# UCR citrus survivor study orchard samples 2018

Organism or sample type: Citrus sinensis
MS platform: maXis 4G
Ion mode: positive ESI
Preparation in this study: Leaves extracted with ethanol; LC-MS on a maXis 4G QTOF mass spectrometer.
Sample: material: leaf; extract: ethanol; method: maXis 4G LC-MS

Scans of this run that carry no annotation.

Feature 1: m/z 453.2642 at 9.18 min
[83.051:5]
[109.102:5]
[110.108:5]
[136.049:8]
[137.053:5]
[138.032:10]
[150.101:5]
[163.152:6]
[168.039:5]
[175.075:5]
[181.129:5]
[191.177:5]
[213.050:6]
[228.041:5]
[229.058:5]
[229.086:5]
[234.193:5]
[241.073:6]
[267.119:7]
[283.157:5]
[285.080:15]
[303.014:5]
[318.117:5]
[322.108:5]
[361.030:5]
[406.139:5]
[415.243:6]
[453.269:100]

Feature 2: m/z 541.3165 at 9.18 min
[79.054:10]
[110.038:10]
[121.063:8]
[123.040:18]
[175.042:11]
[181.049:10]
[210.081:9]
[211.025:9]
[235.069:11]
[280.123:9]
[281.079:57]
[281.177:8]
[305.042:9]
[311.133:15]
[315.277:10]
[324.061:9]
[331.220:8]
[340.974:8]
[348.158:9]
[358.044:10]
[411.320:9]
[423.267:9]
[438.083:10]
[517.745:9]
[539.294:23]
[539.371:9]
[539.405:9]
[541.316:100]

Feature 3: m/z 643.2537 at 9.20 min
[171.129:6]
[271.188:5]
[279.152:6]
[299.192:6]
[311.230:9]
[325.159:7]
[367.226:6]
[402.183:7]
[409.238:8]
[415.237:6]
[452.685:7]
[474.200:6]
[481.769:6]
[495.203:9]
[496.196:7]
[524.210:9]
[525.225:15]
[538.195:8]
[553.219:100]
[554.228:50]
[555.224:6]
[557.182:6]
[575.230:8]
[597.187:6]
[598.221:8]
[621.263:12]
[641.408:6]
[643.250:51]

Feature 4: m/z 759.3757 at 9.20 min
[145.087:5]
[227.119:5]
[251.088:7]
[295.202:6]
[350.764:5]
[371.170:5]
[432.184:5]
[433.212:9]
[447.215:7]
[448.211:7]
[461.202:6]
[475.133:7]
[475.205:12]
[476.221:8]
[503.170:6]
[535.234:16]
[536.236:5]
[548.245:5]
[577.175:6]
[585.177:7]
[593.236:7]
[607.248:8]
[608.264:100]
[609.267:46]
[621.279:7]
[622.285:6]
[677.186:7]
[757.406:7]

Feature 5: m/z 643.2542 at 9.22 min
[139.083:9]
[158.052:7]
[229.085:8]
[277.197:7]
[313.204:9]
[323.184:8]
[335.255:9]
[389.269:10]
[412.129:11]
[413.198:12]
[413.695:11]
[415.230:7]
[441.120:8]
[483.241:8]
[517.225:8]
[523.254:7]
[524.250:7]
[525.227:9]
[553.222:100]
[554.228:16]
[555.225:14]
[597.219:14]
[598.206:8]
[625.467:12]
[640.281:8]
[641.259:15]
[641.424:9]
[643.261:65]

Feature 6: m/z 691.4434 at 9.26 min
[99.046:20]
[121.102:35]
[149.133:40]
[160.122:25]
[177.131:30]
[195.139:28]
[261.144:18]
[268.052:20]
[269.184:24]
[335.259:100]
[336.271:29]
[339.200:31]
[342.232:20]
[367.205:22]
[446.178:19]
[447.283:25]
[458.170:18]
[529.388:82]
[530.394:76]
[563.388:20]
[563.969:22]
[594.228:27]
[630.260:22]
[647.224:21]
[647.321:40]
[653.224:24]
[673.441:47]
[689.449:19]

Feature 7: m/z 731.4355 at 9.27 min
[185.041:2]
[221.985:3]
[230.101:3]
[236.747:3]
[243.083:3]
[245.096:3]
[260.238:2]
[273.106:3]
[278.255:2]
[291.154:2]
[297.111:2]
[317.171:3]
[324.117:2]
[335.258:3]
[381.198:3]
[396.200:2]
[453.207:9]
[500.352:3]
[517.163:2]
[519.298:11]
[520.298:5]
[526.268:2]
[559.771:2]
[598.292:3]
[684.277:2]
[690.216:2]
[729.326:3]
[731.438:100]

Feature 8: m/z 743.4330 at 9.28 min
[83.050:1]
[119.084:2]
[133.085:2]
[159.120:1]
[243.084:2]
[247.130:1]
[255.077:1]
[262.227:2]
[285.276:1]
[329.312:1]
[335.261:2]
[357.978:1]
[379.730:1]
[423.245:1]
[465.210:13]
[466.211:3]
[481.361:1]
[501.374:1]
[519.295:9]
[520.295:3]
[581.380:1]
[637.305:1]
[739.786:1]
[740.419:2]
[740.923:1]
[741.425:2]
[741.931:2]
[743.433:100]

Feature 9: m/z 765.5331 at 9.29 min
[115.967:1]
[166.092:1]
[177.109:1]
[179.019:1]
[203.114:1]
[221.157:1]
[270.215:1]
[275.030:1]
[275.122:1]
[277.107:1]
[283.049:1]
[297.165:1]
[313.280:2]
[320.221:2]
[335.031:1]
[355.170:1]
[379.186:1]
[402.308:1]
[426.080:1]
[429.217:1]
[460.229:1]
[526.217:2]
[530.299:1]
[535.246:1]
[551.536:1]
[639.828:1]
[761.577:2]
[765.534:100]

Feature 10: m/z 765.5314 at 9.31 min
[81.069:4]
[133.086:8]
[147.041:4]
[149.117:4]
[175.113:5]
[213.149:4]
[240.064:4]
[262.276:5]
[265.130:4]
[288.083:5]
[339.221:6]
[349.244:5]
[350.091:4]
[373.677:4]
[389.996:4]
[396.276:5]
[447.220:6]
[477.229:4]
[498.052:4]
[504.817:4]
[520.258:4]
[551.341:4]
[586.192:4]
[620.273:4]
[761.564:4]
[762.456:7]
[763.451:5]
[765.529:100]

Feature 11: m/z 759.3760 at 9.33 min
[165.015:2]
[225.141:3]
[226.145:2]
[251.082:2]
[378.395:2]
[418.178:2]
[419.187:2]
[432.202:2]
[433.206:4]
[447.214:7]
[448.221:3]
[449.231:3]
[461.203:2]
[463.207:2]
[474.189:2]
[475.217:14]
[476.217:11]
[477.226:3]
[503.213:3]
[535.234:17]
[536.241:7]
[548.240:2]
[549.248:6]
[593.239:3]
[607.259:12]
[608.264:100]
[609.267:35]
[610.269:8]

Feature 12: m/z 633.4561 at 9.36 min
[259.101:1]
[279.072:1]
[307.074:1]
[321.066:1]
[332.168:1]
[400.369:1]
[405.174:1]
[417.120:1]
[448.182:1]
[454.185:1]
[455.446:1]
[462.205:1]
[465.192:1]
[475.209:1]
[477.234:1]
[505.381:1]
[534.264:1]
[550.252:1]
[555.191:1]
[577.281:2]
[578.285:1]
[613.697:1]
[630.251:1]
[631.276:1]
[631.334:1]
[631.400:1]
[631.931:1]
[633.456:100]

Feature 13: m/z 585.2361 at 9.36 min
[221.151:4]
[363.159:4]
[379.192:8]
[382.211:4]
[394.178:4]
[410.213:5]
[425.217:7]
[426.206:7]
[435.220:7]
[441.222:4]
[442.238:4]
[452.209:4]
[453.229:21]
[454.193:4]
[454.228:8]
[463.215:6]
[469.221:5]
[470.230:6]
[481.224:24]
[482.226:8]
[497.219:5]
[498.224:28]
[499.232:17]
[507.200:4]
[525.210:21]
[526.217:8]
[541.251:5]
[585.234:100]

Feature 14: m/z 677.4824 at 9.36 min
[135.121:4]
[161.138:5]
[171.000:5]
[171.121:7]
[197.116:4]
[218.911:5]
[243.089:4]
[251.008:5]
[297.100:6]
[303.172:6]
[333.198:10]
[349.135:5]
[351.024:5]
[353.271:4]
[389.239:10]
[389.844:5]
[404.127:5]
[433.299:7]
[461.260:4]
[501.264:6]
[508.191:4]
[513.350:4]
[594.168:8]
[596.306:4]
[674.269:7]
[675.273:4]
[675.348:5]
[677.484:100]

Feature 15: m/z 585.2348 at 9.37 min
[133.087:3]
[354.187:3]
[367.157:3]
[369.211:3]
[381.214:3]
[382.206:4]
[397.204:3]
[425.202:6]
[425.232:4]
[436.222:3]
[451.214:3]
[452.221:3]
[453.225:14]
[454.232:8]
[455.207:4]
[462.210:4]
[470.228:4]
[481.224:23]
[482.228:9]
[483.234:3]
[497.212:4]
[498.227:28]
[499.232:8]
[525.213:17]
[526.215:12]
[541.252:3]
[567.451:5]
[585.235:100]

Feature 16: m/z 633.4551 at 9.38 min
[99.042:1]
[107.085:1]
[109.029:1]
[109.102:1]
[113.061:1]
[157.015:1]
[185.072:1]
[185.134:1]
[247.139:1]
[249.073:1]
[265.101:1]
[300.085:1]
[313.191:1]
[325.226:1]
[403.194:3]
[439.517:1]
[464.183:1]
[516.291:3]
[536.203:1]
[545.204:1]
[565.288:1]
[572.333:1]
[575.427:1]
[607.271:1]
[628.958:1]
[631.384:1]
[631.429:1]
[633.457:100]

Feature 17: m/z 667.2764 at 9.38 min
[345.239:7]
[406.213:7]
[407.222:6]
[411.106:10]
[414.144:4]
[423.243:4]
[447.223:4]
[451.206:7]
[463.248:4]
[479.213:5]
[507.236:10]
[517.224:21]
[518.229:8]
[535.236:11]
[551.209:6]
[561.209:6]
[565.246:6]
[579.223:37]
[580.226:22]
[580.263:22]
[581.270:12]
[592.161:8]
[621.237:15]
[622.234:5]
[623.253:5]
[636.292:6]
[654.171:6]
[667.276:100]

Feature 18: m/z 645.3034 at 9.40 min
[107.090:7]
[132.085:8]
[157.130:8]
[201.162:8]
[229.071:6]
[252.126:8]
[259.031:6]
[259.206:17]
[314.230:7]
[317.178:7]
[344.957:7]
[386.117:7]
[398.094:15]
[403.124:10]
[426.132:7]
[429.156:7]
[485.027:9]
[515.160:7]
[586.187:7]
[600.540:8]
[607.431:15]
[609.242:7]
[613.278:8]
[625.444:20]
[627.299:8]
[628.297:9]
[643.264:11]
[645.301:100]

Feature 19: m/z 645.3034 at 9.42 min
[97.064:9]
[131.005:9]
[147.063:8]
[179.143:17]
[189.009:9]
[213.051:9]
[227.067:9]
[257.160:9]
[266.199:10]
[303.193:12]
[303.224:8]
[349.168:11]
[357.772:10]
[369.188:11]
[398.092:13]
[401.105:9]
[411.171:10]
[426.104:9]
[437.191:9]
[442.126:11]
[468.246:9]
[490.223:11]
[507.270:11]
[526.227:10]
[533.228:9]
[643.327:14]
[643.357:13]
[645.298:100]

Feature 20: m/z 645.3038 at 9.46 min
[77.025:3]
[150.094:3]
[185.128:5]
[186.076:3]
[227.177:3]
[283.126:4]
[325.204:4]
[337.206:6]
[341.159:3]
[368.182:4]
[398.096:11]
[399.110:6]
[411.070:4]
[457.076:5]
[459.203:4]
[476.194:3]
[490.221:8]
[516.134:3]
[542.130:6]
[544.146:4]
[586.145:4]
[587.125:3]
[591.289:8]
[615.250:4]
[619.191:3]
[625.441:5]
[643.295:6]
[645.302:100]

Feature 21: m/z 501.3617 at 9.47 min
[117.052:2]
[145.101:2]
[157.059:5]
[175.071:4]
[176.970:3]
[209.082:3]
[212.889:3]
[219.061:20]
[221.116:4]
[239.062:3]
[245.031:3]
[249.140:3]
[319.199:3]
[349.191:2]
[353.322:2]
[361.303:2]
[367.154:2]
[381.109:3]
[402.664:2]
[415.715:3]
[416.306:3]
[457.358:5]
[483.339:5]
[498.383:3]
[499.225:3]
[499.261:2]
[499.342:15]
[501.362:100]

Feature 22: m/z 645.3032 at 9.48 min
[112.992:3]
[189.167:6]
[319.244:4]
[335.257:5]
[398.096:6]
[411.061:4]
[423.743:5]
[424.242:5]
[435.200:4]
[441.113:5]
[462.245:4]
[486.150:6]
[495.160:5]
[514.131:10]
[516.145:8]
[542.137:15]
[543.155:4]
[544.146:4]
[560.137:6]
[586.132:4]
[591.298:5]
[605.313:5]
[607.439:7]
[609.456:4]
[615.266:4]
[625.464:6]
[643.304:4]
[645.305:100]

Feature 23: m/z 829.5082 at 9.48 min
[107.087:1]
[244.095:2]
[260.082:1]
[264.967:1]
[325.125:1]
[333.202:5]
[334.213:2]
[335.214:2]
[335.255:3]
[336.264:2]
[345.115:1]
[463.228:1]
[470.213:1]
[474.293:2]
[476.169:1]
[507.428:2]
[509.427:3]
[519.293:6]
[520.294:4]
[551.287:7]
[552.292:1]
[594.634:2]
[667.453:2]
[691.091:1]
[715.474:1]
[743.458:2]
[826.002:1]
[829.509:100]

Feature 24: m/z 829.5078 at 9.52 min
[135.045:1]
[135.116:1]
[185.046:1]
[229.085:1]
[257.185:1]
[265.096:1]
[266.090:1]
[314.277:1]
[333.204:5]
[336.265:1]
[409.096:1]
[460.768:1]
[465.214:2]
[496.259:1]
[519.293:10]
[520.296:3]
[551.284:7]
[552.290:5]
[553.300:1]
[661.612:1]
[664.896:1]
[667.429:1]
[743.433:2]
[744.447:1]
[746.440:1]
[827.479:1]
[827.553:2]
[829.508:100]

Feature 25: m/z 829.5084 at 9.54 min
[137.135:1]
[145.102:2]
[243.080:1]
[303.119:1]
[333.199:2]
[335.255:1]
[375.215:1]
[405.340:1]
[439.190:2]
[447.321:2]
[449.234:1]
[465.219:2]
[501.360:3]
[504.430:1]
[519.293:10]
[520.257:1]
[520.294:6]
[522.301:1]
[551.278:9]
[552.286:2]
[553.286:1]
[651.372:2]
[651.447:1]
[721.619:2]
[743.421:4]
[804.606:1]
[826.490:2]
[829.507:100]

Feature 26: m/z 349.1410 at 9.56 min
[94.053:8]
[95.077:7]
[109.069:10]
[114.946:8]
[120.991:6]
[123.080:7]
[124.131:9]
[141.021:9]
[188.040:10]
[197.049:5]
[200.065:4]
[207.022:8]
[213.068:8]
[214.031:7]
[218.081:9]
[222.109:5]
[229.090:8]
[231.917:9]
[245.073:8]
[279.123:8]
[281.105:8]
[281.190:7]
[283.949:6]
[299.704:6]
[338.208:9]
[347.154:5]
[347.206:6]
[349.145:100]

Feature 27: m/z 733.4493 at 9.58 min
[109.098:5]
[119.081:5]
[123.116:4]
[135.085:5]
[230.232:4]
[251.070:9]
[271.179:5]
[305.073:5]
[312.089:4]
[321.082:4]
[334.179:4]
[335.261:5]
[378.195:4]
[429.203:4]
[455.239:5]
[508.397:4]
[520.300:8]
[530.231:4]
[563.236:4]
[568.491:4]
[572.440:4]
[609.276:5]
[622.363:6]
[704.163:5]
[729.452:5]
[730.516:6]
[731.344:4]
[733.449:100]

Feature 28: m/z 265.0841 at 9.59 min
[134.060:9]
[140.067:14]
[146.031:9]
[149.022:14]
[149.130:15]
[154.941:13]
[155.030:14]
[177.054:13]
[191.063:14]
[205.098:9]
[211.048:12]
[213.058:11]
[218.958:9]
[221.153:12]
[222.150:13]
[241.002:18]
[247.090:8]
[247.254:9]
[265.085:100]

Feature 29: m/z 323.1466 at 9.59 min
[87.083:6]
[96.045:6]
[121.103:5]
[125.059:6]
[128.063:9]
[196.175:6]
[217.049:7]
[235.931:6]
[238.110:8]
[239.072:12]
[252.140:8]
[253.092:5]
[255.065:8]
[257.202:6]
[259.105:6]
[275.032:6]
[281.078:50]
[284.297:5]
[285.107:6]
[298.688:6]
[299.095:7]
[299.176:6]
[300.107:6]
[302.095:5]
[303.055:6]
[306.053:5]
[321.195:6]
[323.148:100]

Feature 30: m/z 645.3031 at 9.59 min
[107.086:22]
[123.083:10]
[171.115:11]
[182.101:10]
[225.048:12]
[227.140:14]
[249.140:12]
[269.174:10]
[275.202:27]
[335.255:15]
[336.262:13]
[359.294:10]
[367.249:16]
[399.044:11]
[465.237:13]
[475.168:11]
[496.235:16]
[529.387:10]
[569.285:14]
[597.318:10]
[627.467:18]
[628.305:10]
[642.304:62]
[642.372:59]
[643.279:14]
[643.322:10]
[643.374:20]
[645.306:100]

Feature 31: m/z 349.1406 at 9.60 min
[85.065:8]
[117.072:8]
[163.116:6]
[179.070:6]
[187.147:8]
[207.070:6]
[209.006:7]
[214.028:5]
[221.098:6]
[229.107:4]
[230.092:5]
[237.139:3]
[249.179:7]
[266.139:3]
[269.112:7]
[283.145:4]
[287.134:4]
[303.087:5]
[313.092:5]
[321.038:4]
[335.264:5]
[347.048:5]
[347.190:12]
[349.144:100]

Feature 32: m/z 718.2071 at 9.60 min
[131.072:28]
[229.087:53]
[281.076:24]
[369.238:30]
[454.826:28]
[469.100:41]
[470.114:71]
[483.123:35]
[484.121:31]
[485.122:27]
[487.139:43]
[488.143:24]
[493.164:24]
[498.109:25]
[500.141:39]
[516.119:27]
[526.109:35]
[539.128:24]
[566.276:25]
[584.132:26]
[629.150:26]
[644.171:89]
[646.179:48]
[672.159:49]
[673.158:24]
[689.169:44]
[691.198:27]
[718.204:100]

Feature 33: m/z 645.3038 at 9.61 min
[93.069:7]
[133.102:8]
[175.149:4]
[189.167:4]
[223.097:4]
[229.085:5]
[237.107:4]
[275.200:6]
[319.246:4]
[335.264:6]
[350.263:5]
[364.279:4]
[365.186:4]
[367.252:6]
[398.099:8]
[441.112:13]
[452.350:4]
[474.185:7]
[598.326:4]
[609.458:5]
[610.455:4]
[627.475:9]
[641.360:4]
[642.306:9]
[642.376:17]
[643.306:7]
[643.380:5]
[645.305:100]

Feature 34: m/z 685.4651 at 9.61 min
[107.088:5]
[173.131:7]
[175.156:6]
[239.173:5]
[267.153:9]
[295.168:5]
[313.264:6]
[351.144:6]
[351.218:15]
[352.222:11]
[398.111:6]
[407.242:13]
[413.125:5]
[475.235:5]
[537.208:6]
[576.267:7]
[624.337:5]
[639.259:6]
[640.241:6]
[645.303:100]
[646.314:37]
[647.306:12]
[682.503:51]
[683.266:7]
[683.334:9]
[683.466:9]
[683.508:34]
[685.466:90]

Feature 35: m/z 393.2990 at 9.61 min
[81.072:16]
[111.084:15]
[117.071:14]
[123.078:13]
[133.102:12]
[135.113:12]
[142.079:14]
[151.074:19]
[165.121:12]
[173.129:12]
[179.142:24]
[183.084:13]
[185.150:15]
[211.071:16]
[221.090:14]
[223.178:23]
[239.130:20]
[271.083:13]
[305.216:21]
[319.263:13]
[327.124:16]
[347.261:69]
[348.261:16]
[349.211:17]
[355.183:18]
[365.247:22]
[368.786:13]
[393.296:100]

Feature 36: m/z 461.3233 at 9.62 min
[95.083:13]
[101.057:14]
[109.028:15]
[112.033:13]
[161.130:25]
[170.110:15]
[201.049:13]
[239.141:13]
[243.136:13]
[245.117:14]
[249.145:17]
[251.242:15]
[259.018:15]
[267.119:14]
[270.230:14]
[290.126:16]
[302.998:15]
[341.227:19]
[366.233:14]
[369.240:17]
[375.100:16]
[378.136:13]
[383.253:18]
[415.244:17]
[426.162:13]
[458.327:22]
[459.398:14]
[461.323:100]

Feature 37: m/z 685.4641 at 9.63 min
[122.111:3]
[198.111:5]
[263.091:3]
[295.246:5]
[335.258:5]
[351.211:11]
[352.211:4]
[398.095:5]
[401.123:3]
[407.235:5]
[425.122:3]
[442.123:3]
[495.169:3]
[505.255:4]
[645.307:50]
[646.307:27]
[647.255:3]
[663.326:5]
[664.487:5]
[682.289:3]
[682.333:3]
[682.426:12]
[682.504:32]
[683.315:5]
[683.343:4]
[683.448:6]
[683.511:13]
[685.462:100]

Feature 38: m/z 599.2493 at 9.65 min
[145.100:3]
[165.084:3]
[181.125:4]
[203.146:4]
[221.152:7]
[341.177:4]
[354.177:5]
[369.209:5]
[370.207:3]
[415.161:3]
[425.204:4]
[425.224:4]
[435.211:4]
[438.210:4]
[441.230:4]
[453.227:19]
[454.239:6]
[470.222:4]
[481.227:10]
[482.223:4]
[483.227:5]
[497.215:3]
[498.228:15]
[499.234:7]
[525.212:19]
[526.206:5]
[597.376:6]
[599.249:100]

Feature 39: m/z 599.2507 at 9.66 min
[166.080:6]
[183.118:9]
[187.087:10]
[219.113:9]
[221.146:7]
[250.144:8]
[251.157:8]
[253.207:6]
[352.161:7]
[381.169:8]
[398.234:9]
[411.204:7]
[424.228:7]
[425.213:10]
[426.205:10]
[427.208:7]
[437.230:8]
[441.196:8]
[453.228:9]
[481.226:26]
[497.214:8]
[498.230:25]
[525.210:25]
[526.220:10]
[527.214:6]
[533.263:7]
[597.384:12]
[599.252:100]

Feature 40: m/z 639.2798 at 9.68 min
[309.133:9]
[407.224:7]
[420.232:6]
[421.240:9]
[422.244:5]
[434.239:6]
[450.197:7]
[451.213:13]
[451.319:5]
[465.228:15]
[466.233:10]
[473.191:5]
[475.210:6]
[476.255:5]
[492.208:7]
[493.262:12]
[503.242:7]
[509.212:8]
[521.261:8]
[523.232:11]
[538.252:17]
[539.255:9]
[547.237:5]
[565.238:15]
[566.253:9]
[621.261:7]
[637.300:25]
[639.285:100]

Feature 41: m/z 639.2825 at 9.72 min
[323.147:10]
[420.227:11]
[421.180:10]
[421.236:13]
[432.212:14]
[433.203:10]
[451.212:15]
[452.215:14]
[462.205:12]
[465.234:14]
[466.229:11]
[475.135:10]
[477.235:11]
[493.257:21]
[505.216:25]
[522.254:13]
[524.227:11]
[535.250:12]
[536.229:10]
[538.258:15]
[539.267:15]
[547.240:17]
[565.260:23]
[566.258:20]
[622.291:16]
[623.284:24]
[637.299:97]
[639.283:100]

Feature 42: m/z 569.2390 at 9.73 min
[93.073:11]
[107.088:8]
[123.115:6]
[157.105:11]
[159.115:10]
[223.158:6]
[263.067:7]
[281.242:7]
[327.171:6]
[345.244:21]
[351.159:6]
[381.200:6]
[384.174:7]
[386.188:10]
[425.130:7]
[447.249:8]
[463.216:8]
[465.190:7]
[465.224:6]
[481.214:6]
[496.214:7]
[497.203:6]
[510.230:8]
[511.363:6]
[537.223:6]
[567.284:8]
[567.350:6]
[569.238:100]

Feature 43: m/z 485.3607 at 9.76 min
[123.115:4]
[127.043:6]
[135.114:4]
[138.103:4]
[160.120:4]
[190.163:4]
[197.992:4]
[207.079:5]
[229.080:6]
[229.980:4]
[233.173:4]
[243.101:6]
[259.092:13]
[309.159:4]
[319.276:5]
[328.001:4]
[349.206:4]
[365.200:4]
[377.145:4]
[396.282:4]
[449.251:4]
[451.161:4]
[459.388:4]
[482.372:10]
[483.221:6]
[483.265:10]
[483.310:5]
[485.362:100]

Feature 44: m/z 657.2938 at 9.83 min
[211.092:19]
[239.156:17]
[307.106:14]
[330.163:14]
[393.232:13]
[396.201:13]
[402.146:14]
[478.238:16]
[481.216:16]
[523.233:58]
[523.276:12]
[524.225:32]
[526.278:16]
[539.245:16]
[555.261:20]
[567.258:14]
[568.254:13]
[583.284:16]
[584.261:14]
[611.250:100]
[612.250:65]
[613.301:55]
[614.301:29]
[641.413:12]
[654.397:16]
[655.282:30]
[655.428:17]
[657.292:74]

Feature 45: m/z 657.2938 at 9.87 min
[111.082:22]
[161.104:21]
[236.111:23]
[261.144:22]
[267.036:23]
[328.131:20]
[388.407:22]
[394.210:22]
[402.178:34]
[409.200:23]
[424.230:21]
[437.231:27]
[449.220:22]
[451.253:33]
[465.226:24]
[482.262:26]
[509.239:23]
[523.241:24]
[551.265:23]
[575.258:57]
[582.274:26]
[584.263:23]
[611.249:100]
[613.310:22]
[614.315:37]
[616.306:27]
[654.296:55]
[657.297:28]

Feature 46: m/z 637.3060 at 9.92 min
[207.096:5]
[301.207:6]
[307.150:7]
[308.052:6]
[313.208:16]
[331.216:16]
[337.027:22]
[338.023:10]
[355.050:5]
[393.085:15]
[411.114:7]
[423.202:7]
[440.191:5]
[461.205:6]
[463.386:6]
[478.310:7]
[525.173:9]
[552.443:6]
[567.273:6]
[577.279:12]
[581.236:31]
[582.231:8]
[582.265:9]
[634.149:8]
[634.497:8]
[635.152:6]
[635.276:8]
[637.306:100]

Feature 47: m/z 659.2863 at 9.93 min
[95.086:11]
[123.041:16]
[135.122:14]
[151.076:13]
[257.246:24]
[269.078:12]
[283.115:12]
[291.187:13]
[301.220:15]
[313.156:15]
[323.156:15]
[325.239:13]
[331.213:21]
[333.062:12]
[349.238:12]
[397.172:12]
[417.155:12]
[444.198:16]
[491.354:15]
[515.387:12]
[530.814:16]
[572.750:12]
[576.145:12]
[593.438:13]
[656.399:15]
[657.400:43]
[657.458:12]
[659.293:100]

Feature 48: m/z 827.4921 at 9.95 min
[123.073:5]
[175.032:5]
[213.068:4]
[227.129:5]
[243.081:4]
[269.169:5]
[273.021:4]
[293.148:4]
[313.281:7]
[315.202:4]
[321.142:4]
[323.151:5]
[331.199:5]
[332.200:4]
[333.201:5]
[397.258:4]
[501.213:6]
[521.306:6]
[522.305:5]
[549.280:4]
[572.234:6]
[587.423:4]
[587.478:6]
[607.407:6]
[787.167:4]
[823.563:4]
[825.510:6]
[827.484:100]

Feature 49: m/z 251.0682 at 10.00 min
[120.045:8]
[135.047:11]
[148.111:9]
[169.037:7]
[185.782:14]
[193.082:8]
[196.071:8]
[196.994:11]
[219.790:14]
[251.072:100]

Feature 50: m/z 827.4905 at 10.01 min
[91.039:3]
[119.087:2]
[123.119:2]
[151.144:1]
[151.176:2]
[185.039:2]
[190.977:1]
[227.130:2]
[243.084:3]
[259.095:2]
[291.193:2]
[331.195:3]
[335.271:2]
[338.314:1]
[351.289:2]
[497.305:2]
[519.291:27]
[520.297:6]
[535.265:2]
[549.267:5]
[551.277:1]
[553.289:2]
[593.266:1]
[593.301:1]
[647.422:2]
[665.427:2]
[825.536:2]
[827.492:100]

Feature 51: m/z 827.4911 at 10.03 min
[97.063:1]
[125.098:2]
[139.884:1]
[146.058:2]
[166.069:1]
[185.046:2]
[219.062:1]
[243.085:2]
[331.191:2]
[344.195:1]
[399.248:1]
[405.217:2]
[471.094:1]
[504.296:1]
[519.293:15]
[520.297:5]
[521.304:2]
[539.241:1]
[549.265:4]
[550.274:3]
[623.148:1]
[740.269:1]
[744.492:1]
[745.421:2]
[745.476:2]
[823.521:2]
[825.516:1]
[827.492:100]
